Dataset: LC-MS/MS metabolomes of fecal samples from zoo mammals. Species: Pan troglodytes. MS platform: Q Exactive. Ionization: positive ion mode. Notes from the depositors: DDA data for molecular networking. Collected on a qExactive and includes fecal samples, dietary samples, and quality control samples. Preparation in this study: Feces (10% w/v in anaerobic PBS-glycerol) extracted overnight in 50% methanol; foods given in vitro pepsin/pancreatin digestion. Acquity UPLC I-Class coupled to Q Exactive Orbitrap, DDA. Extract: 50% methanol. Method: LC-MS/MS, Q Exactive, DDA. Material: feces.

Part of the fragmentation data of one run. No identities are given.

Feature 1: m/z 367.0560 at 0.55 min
m/z, Abundance
292.977, 1000
270.995, 675
275.045, 638
247.014, 372
265.025, 329
320.969, 265
291.980, 239
293.056, 236
269.998, 193
319.975, 117
223.004, 114
90.977, 109
356.969, 90
237.070, 81
234.961, 61
350.334, 57
178.807, 51
165.829, 47

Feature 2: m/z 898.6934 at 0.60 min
m/z, Abundance
112.896, 1000
114.893, 409
96.922, 243
98.919, 96
270.796, 47
288.769, 44
272.794, 42
286.771, 40
116.891, 35
318.803, 25
320.800, 21
80.948, 21

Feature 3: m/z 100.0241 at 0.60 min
m/z, Abundance
80.948, 1000
82.945, 359
100.024, 124
69.070, 73
96.991, 70

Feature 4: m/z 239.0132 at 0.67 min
m/z, Abundance
164.985, 1000
177.992, 372
104.992, 126
191.000, 124
206.995, 121
163.977, 79
132.987, 63
90.948, 57
151.976, 57
149.961, 56
178.994, 53
146.974, 47
145.965, 39
62.982, 36
116.963, 34
188.000, 32
221.004, 28
116.992, 28

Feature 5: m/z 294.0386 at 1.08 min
m/z, Abundance
234.018, 1000
220.003, 552
238.013, 331
155.987, 264
219.935, 130
235.998, 114
175.977, 112
246.018, 103
264.029, 94
220.934, 87
221.011, 83
252.945, 83
204.008, 74
218.933, 69
172.978, 44
294.039, 35
151.977, 34
157.966, 32

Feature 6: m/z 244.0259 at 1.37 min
m/z, Abundance
221.010, 1000
203.000, 119
164.984, 108
158.981, 30
244.025, 28
202.970, 26
198.123, 24
146.974, 23
214.940, 23

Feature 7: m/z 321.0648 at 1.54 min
m/z, Abundance
229.018, 1000
246.979, 422
221.011, 408
228.968, 342
211.008, 151
199.008, 147
149.012, 60
202.999, 31
209.059, 28
229.065, 28
172.993, 25
228.022, 24
164.985, 23
247.078, 21

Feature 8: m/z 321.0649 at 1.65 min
m/z, Abundance
229.018, 1000
246.979, 572
228.968, 315
199.008, 185
211.008, 141
149.012, 91
228.023, 63
173.129, 33
172.993, 31
154.982, 29
257.059, 21

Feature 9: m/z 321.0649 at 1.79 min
m/z, Abundance
229.018, 1000
246.979, 514
228.968, 326
211.007, 177
199.008, 156
149.012, 62
167.023, 28
154.982, 28
269.995, 26
228.022, 22

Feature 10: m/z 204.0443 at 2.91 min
m/z, Abundance
163.018, 1000
181.029, 441
145.008, 349
176.071, 153
134.060, 96
121.958, 96
151.018, 92
186.091, 48
133.008, 48
148.076, 36
139.982, 26
125.002, 25
81.000, 25
97.007, 24
162.031, 23
204.045, 21

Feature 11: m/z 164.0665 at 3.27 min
m/z, Abundance
100.024, 1000
118.035, 382
115.087, 219
82.014, 208
121.958, 128
149.012, 116
123.040, 108
105.033, 107
123.955, 98
131.001, 47
141.051, 43
145.008, 31
146.059, 29
164.068, 26
132.049, 24
151.018, 23
136.076, 23

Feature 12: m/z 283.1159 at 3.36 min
m/z, Abundance
283.115, 1000
219.101, 483
247.096, 378
205.086, 371
189.054, 370
191.107, 317
223.096, 297
207.065, 290
237.112, 250
187.075, 240
229.086, 222
265.106, 215
55.018, 196
193.049, 174
165.055, 151
177.055, 117
201.091, 81
177.091, 77

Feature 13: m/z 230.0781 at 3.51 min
m/z, Abundance
230.079, 1000
164.985, 170
209.060, 139
199.008, 62
188.001, 51
154.981, 35
113.964, 29
155.029, 28
135.023, 26
210.063, 26
200.009, 25
165.987, 24
211.008, 22
173.039, 22
115.087, 20
172.992, 19
131.974, 10
205.988, 10

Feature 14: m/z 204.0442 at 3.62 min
m/z, Abundance
163.018, 1000
181.029, 462
145.008, 383
121.958, 171
151.018, 96
133.008, 51
139.981, 37
162.031, 37
186.035, 30
139.968, 26
125.003, 24
97.008, 23
204.044, 21

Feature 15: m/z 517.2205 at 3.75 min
m/z, Abundance
281.097, 1000
317.118, 993
299.107, 669
271.112, 271
335.126, 258
86.096, 221
243.080, 105
289.123, 92
174.797, 56
108.108, 55
69.910, 54
91.040, 50

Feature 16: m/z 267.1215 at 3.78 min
m/z, Abundance
231.101, 1000
189.091, 999
267.120, 869
189.054, 754
203.106, 414
207.101, 376
249.112, 326
161.060, 134
55.018, 116
147.044, 108
107.049, 74
190.063, 71
233.080, 71
135.044, 68
191.107, 63
177.054, 54
232.106, 22
149.096, 21

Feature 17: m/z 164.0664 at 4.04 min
m/z, Abundance
100.024, 1000
118.035, 336
115.087, 230
82.014, 208
123.040, 132
149.012, 117
121.958, 103
105.033, 74
123.955, 71
141.051, 62
131.002, 51
132.050, 35

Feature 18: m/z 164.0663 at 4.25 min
m/z, Abundance
100.024, 1000
118.035, 323
115.087, 218
82.014, 196
123.040, 126
149.012, 106
121.958, 83
123.955, 70
105.033, 68
141.051, 50
131.002, 49
164.069, 37
132.049, 29
136.076, 25
146.060, 24

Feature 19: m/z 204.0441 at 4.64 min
m/z, Abundance
163.018, 1000
181.029, 478
145.008, 358
121.958, 299
151.018, 84
133.008, 49
162.031, 48
139.969, 43
204.045, 33
139.980, 33
186.034, 24

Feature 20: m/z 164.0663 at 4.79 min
m/z, Abundance
100.024, 1000
118.035, 344
115.087, 237
82.014, 205
123.040, 146
149.012, 114
121.958, 77
105.033, 62
141.051, 59
131.002, 44
123.955, 42
132.049, 27

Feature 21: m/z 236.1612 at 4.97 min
m/z, Abundance
131.002, 1000
149.012, 639
112.991, 475
236.161, 287
154.017, 121
109.959, 103
172.028, 100
153.949, 78
171.959, 62
167.023, 61
175.997, 34
172.978, 32
166.985, 21

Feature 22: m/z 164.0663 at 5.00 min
m/z, Abundance
100.024, 1000
118.035, 333
115.087, 207
82.014, 198
123.040, 135
149.012, 106
121.958, 69
105.034, 62
141.051, 53
123.955, 49
131.001, 48
132.049, 28

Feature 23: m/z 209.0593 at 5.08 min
m/z, Abundance
209.060, 1000
84.960, 920
135.023, 724
173.039, 413
125.986, 277
153.034, 265
143.997, 243
123.023, 200
102.970, 140
161.039, 103
191.049, 78
133.007, 76
125.954, 42
147.024, 40
120.980, 31
117.960, 28
149.039, 28
158.039, 24

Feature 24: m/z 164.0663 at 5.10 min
m/z, Abundance
100.024, 1000
118.035, 373
115.087, 204
82.014, 169
123.040, 161
149.012, 96
141.051, 71
105.033, 67
121.958, 67
123.955, 49
131.002, 34
132.049, 27

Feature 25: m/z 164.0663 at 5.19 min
m/z, Abundance
100.024, 1000
118.035, 305
115.087, 266
82.014, 175
123.040, 150
149.012, 131
121.958, 71
105.034, 65
141.051, 58
131.001, 56
123.955, 44
132.049, 39

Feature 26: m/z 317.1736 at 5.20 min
m/z, Abundance
177.055, 1000
317.172, 538
257.154, 344
135.117, 269
195.065, 242
69.070, 230
81.070, 227
201.091, 199
109.101, 192
93.070, 156
107.085, 151
189.055, 141
189.091, 133
243.102, 82
221.071, 71
175.075, 62
203.060, 62
217.086, 61

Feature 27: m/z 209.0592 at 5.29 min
m/z, Abundance
84.960, 1000
209.060, 921
135.023, 643
173.039, 361
125.986, 295
143.997, 281
153.034, 233
123.023, 179
102.970, 149
161.039, 95
191.049, 80
133.007, 66
117.959, 54
125.954, 50
120.981, 45
167.013, 29
158.039, 27
147.023, 26

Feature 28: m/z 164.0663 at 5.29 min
m/z, Abundance
100.024, 1000
118.035, 336
82.014, 196
115.087, 185
123.040, 156
149.012, 99
105.033, 63
121.958, 61
141.051, 58
123.955, 49
131.002, 43
132.049, 26

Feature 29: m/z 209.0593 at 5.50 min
m/z, Abundance
84.960, 1000
209.060, 657
135.023, 498
125.986, 311
143.997, 305
173.039, 285
153.034, 178
123.023, 156
102.970, 148
191.049, 62
161.039, 60
117.960, 55
125.954, 48
133.008, 46
120.981, 32
167.013, 31
162.007, 29
145.010, 28

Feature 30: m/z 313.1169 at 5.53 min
m/z, Abundance
217.050, 1000
199.039, 312
235.060, 157
84.960, 150
240.066, 106

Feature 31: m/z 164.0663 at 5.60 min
m/z, Abundance
100.024, 1000
118.035, 317
82.014, 196
115.087, 181
123.040, 143
149.012, 82
121.958, 72
105.033, 66
141.051, 58
123.955, 38
131.001, 38
132.049, 31

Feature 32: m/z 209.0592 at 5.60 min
m/z, Abundance
84.960, 1000
209.060, 659
135.023, 497
125.986, 333
143.997, 304
173.039, 291
102.970, 157
153.034, 153
123.023, 131
117.959, 71
133.008, 59
191.050, 57
161.039, 52
125.953, 41
120.981, 40
167.013, 31
145.010, 26
135.970, 24

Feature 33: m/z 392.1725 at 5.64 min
m/z, Abundance
351.148, 1000
149.023, 623
369.159, 579
355.262, 280
333.136, 143
374.163, 77
356.266, 76
213.163, 72
167.034, 59
71.086, 51
325.170, 38
387.171, 36
159.117, 36
57.070, 35
331.266, 33
378.227, 33
235.195, 33
351.798, 33

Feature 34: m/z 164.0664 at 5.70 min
m/z, Abundance
100.024, 1000
118.035, 352
82.014, 197
115.087, 194
123.040, 157
149.012, 100
141.051, 69
121.958, 66
105.034, 58
131.002, 46
132.049, 38
123.954, 32

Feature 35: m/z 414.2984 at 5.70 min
m/z, Abundance
76.039, 1000
201.164, 951
339.268, 853
215.179, 847
321.258, 711
158.081, 587
414.297, 574
175.148, 517
161.132, 491
147.117, 439
149.132, 381
135.117, 350
189.164, 322
121.101, 319
81.070, 279
109.101, 275
107.086, 262
177.127, 259

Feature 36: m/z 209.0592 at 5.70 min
m/z, Abundance
84.960, 1000
209.060, 514
135.023, 393
125.986, 322
143.997, 279
173.039, 244
102.970, 149
153.034, 127
123.023, 108
117.960, 83
161.039, 53
125.954, 52
191.049, 50
120.981, 36
133.007, 34
167.012, 34
126.972, 28
149.039, 22

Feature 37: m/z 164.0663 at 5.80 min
m/z, Abundance
100.024, 1000
118.035, 370
115.087, 297
82.014, 184
123.040, 155
149.012, 142
141.051, 77
121.958, 66
105.033, 58
131.001, 52
132.049, 46
123.955, 36
56.965, 24

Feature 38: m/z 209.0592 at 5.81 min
m/z, Abundance
84.960, 1000
209.060, 428
135.023, 310
125.986, 306
143.997, 255
173.039, 181
102.970, 150
153.034, 103
123.023, 81
117.959, 79
125.954, 43
167.012, 38
120.981, 32
133.007, 31
191.049, 31
161.039, 27
85.963, 26
162.007, 26

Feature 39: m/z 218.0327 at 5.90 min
m/z, Abundance
149.012, 1000
177.007, 704
153.937, 505
131.001, 351
135.926, 294
195.072, 250
167.023, 220
195.018, 159
172.028, 89
176.954, 80
81.001, 75
152.965, 69
176.972, 60
138.128, 56
177.062, 46
134.954, 38
171.948, 37
93.070, 33

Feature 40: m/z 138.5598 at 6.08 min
m/z, Abundance
56.965, 1000
97.991, 125
128.951, 94
84.015, 86
113.041, 74
104.036, 73
121.040, 47
55.935, 40
112.991, 38
131.001, 37
93.020, 33
113.964, 32

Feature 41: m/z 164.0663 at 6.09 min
m/z, Abundance
100.024, 1000
118.035, 364
115.087, 307
82.014, 191
123.040, 171
149.012, 157
141.051, 85
121.958, 65
105.033, 60
131.001, 56
132.049, 42
123.955, 37
56.965, 23

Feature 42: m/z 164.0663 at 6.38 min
m/z, Abundance
100.024, 1000
118.035, 336
82.014, 216
123.040, 180
115.087, 172
105.034, 77
149.012, 75
141.051, 62
121.958, 39
131.002, 30
123.955, 29
132.050, 24

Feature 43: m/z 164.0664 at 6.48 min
m/z, Abundance
100.024, 1000
118.035, 341
115.087, 191
82.014, 190
123.040, 155
149.012, 100
141.051, 73
105.034, 63
121.958, 48
131.001, 41
132.050, 27
123.955, 23

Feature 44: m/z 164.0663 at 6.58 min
m/z, Abundance
100.024, 1000
118.035, 338
115.087, 311
82.014, 202
123.040, 172
149.012, 146
105.033, 67
141.051, 63
131.001, 53
132.049, 50
121.958, 40
123.955, 27

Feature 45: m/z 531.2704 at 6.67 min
m/z, Abundance
429.193, 1000
373.167, 289
413.199, 227
447.204, 213
411.183, 198
431.209, 184
391.177, 105
409.167, 57
393.183, 40
430.211, 38
449.213, 37
339.162, 32
174.990, 32
467.221, 31
412.203, 26
396.181, 25
337.146, 23
465.213, 22

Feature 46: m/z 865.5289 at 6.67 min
m/z, Abundance
80.948, 1000
437.263, 406
473.241, 286
473.321, 41
415.281, 26

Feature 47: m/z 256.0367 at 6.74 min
m/z, Abundance
171.021, 1000
113.071, 863
189.032, 542
187.016, 536
215.011, 487
233.022, 267
170.024, 249
191.044, 124
212.047, 74
209.054, 65
214.973, 55
205.027, 54
245.234, 34
106.895, 34
232.985, 34
125.986, 34
69.070, 33
98.126, 29

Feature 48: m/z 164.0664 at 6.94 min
m/z, Abundance
100.024, 1000
118.035, 308
82.014, 204
123.040, 168
115.087, 156
149.012, 76
141.051, 74
105.034, 68
121.958, 38
131.002, 31
132.049, 22

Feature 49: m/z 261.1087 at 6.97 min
m/z, Abundance
261.106, 1000
189.054, 614
113.071, 384
201.072, 334
171.983, 104

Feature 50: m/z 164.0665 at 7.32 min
m/z, Abundance
100.024, 1000
118.035, 354
115.087, 222
123.040, 186
82.014, 179
149.012, 99
105.033, 90
141.051, 72
131.002, 46
132.049, 29
121.957, 23

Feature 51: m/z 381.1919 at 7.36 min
m/z, Abundance
227.058, 1000
145.016, 847
213.078, 651
316.975, 621
286.965, 470
298.964, 313
270.905, 289
137.069, 287
288.914, 237
211.062, 237
189.005, 237
220.906, 135
183.068, 133
195.068, 127
245.069, 122
316.912, 109
339.991, 97
203.020, 96

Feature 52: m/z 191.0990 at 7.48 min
m/z, Abundance
105.963, 1000
128.019, 390
149.953, 266
167.963, 193
149.023, 178
126.972, 154
135.117, 149
140.951, 90
108.904, 49
110.009, 47
141.959, 46
151.036, 46
121.101, 45
100.025, 41
152.193, 39
138.155, 37
150.026, 36
92.955, 36

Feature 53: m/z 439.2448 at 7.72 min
m/z, Abundance
271.083, 1000
189.005, 672
299.115, 480
215.057, 476
203.021, 434
339.183, 397
185.011, 307
289.094, 269
337.166, 261
199.026, 257
373.188, 225
213.042, 192
174.990, 189
170.995, 154
217.036, 122
243.052, 110
285.100, 100
223.099, 98

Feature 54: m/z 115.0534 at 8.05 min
m/z, Abundance
58.065, 1000
87.092, 660
56.050, 132

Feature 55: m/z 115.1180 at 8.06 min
m/z, Abundance
58.065, 1000
87.092, 657
56.050, 129

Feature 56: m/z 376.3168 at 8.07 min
m/z, Abundance
376.318, 1000
266.910, 205
90.977, 132
80.948, 52
284.919, 48
90.953, 28
65.078, 26
75.899, 25

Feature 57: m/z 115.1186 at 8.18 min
m/z, Abundance
58.065, 1000
87.092, 648
56.050, 131

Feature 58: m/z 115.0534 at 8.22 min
m/z, Abundance
58.065, 1000
87.092, 645
56.050, 148

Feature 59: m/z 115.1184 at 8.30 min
m/z, Abundance
58.065, 1000
87.092, 659
56.050, 152

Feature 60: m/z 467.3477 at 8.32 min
m/z, Abundance
467.351, 1000
357.147, 169
385.178, 165
358.149, 67
232.845, 42
202.933, 41
57.907, 29

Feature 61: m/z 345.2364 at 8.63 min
m/z, Abundance
345.237, 1000
62.982, 811
90.977, 236
104.993, 47
149.849, 31

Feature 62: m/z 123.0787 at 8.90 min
m/z, Abundance
82.052, 1000
123.079, 102
81.045, 30

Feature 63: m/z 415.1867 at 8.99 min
m/z, Abundance
116.053, 1000
172.115, 822
57.070, 235
59.991, 103
415.187, 34
164.061, 24
90.031, 20

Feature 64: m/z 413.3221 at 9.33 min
m/z, Abundance
413.323, 1000
371.163, 228
372.166, 153
132.972, 15

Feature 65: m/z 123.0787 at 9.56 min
m/z, Abundance
82.053, 1000
81.045, 67
123.079, 48
54.034, 28
95.060, 27

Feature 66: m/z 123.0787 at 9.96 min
m/z, Abundance
82.052, 1000
81.045, 62
123.079, 56
95.060, 23
54.034, 23

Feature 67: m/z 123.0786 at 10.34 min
m/z, Abundance
82.053, 1000
81.045, 80
123.079, 47
95.060, 38
54.034, 25

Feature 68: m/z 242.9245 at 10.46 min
m/z, Abundance
202.109, 1000
161.082, 421
106.951, 284
220.120, 243
179.093, 158
200.093, 49
160.074, 32
174.078, 32
120.056, 31
201.097, 28
159.067, 26
122.071, 26
71.086, 25
59.078, 23
120.039, 22
126.917, 21

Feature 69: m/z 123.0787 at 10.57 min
m/z, Abundance
82.053, 1000
81.045, 65
123.079, 43
95.061, 27
54.034, 22

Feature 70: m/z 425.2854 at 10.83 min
m/z, Abundance
425.287, 1000
357.146, 243
343.131, 134
205.991, 30
104.967, 28
218.090, 27

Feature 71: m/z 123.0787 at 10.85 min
m/z, Abundance
82.053, 1000
123.080, 51
81.045, 50
95.060, 23

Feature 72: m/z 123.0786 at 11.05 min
m/z, Abundance
82.053, 1000
81.045, 61
123.079, 50
95.060, 27

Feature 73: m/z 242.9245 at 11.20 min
m/z, Abundance
202.109, 1000
106.951, 436
161.082, 385
220.118, 204
179.092, 104
142.159, 40
201.115, 34
200.094, 33
134.071, 29
94.896, 25
85.950, 21

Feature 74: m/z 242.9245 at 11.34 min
m/z, Abundance
202.109, 1000
106.951, 521
161.082, 518
220.119, 203
179.094, 99
71.085, 41
81.044, 36
201.097, 34
200.094, 34
238.126, 32
197.045, 31
57.070, 29
107.060, 28
80.908, 26
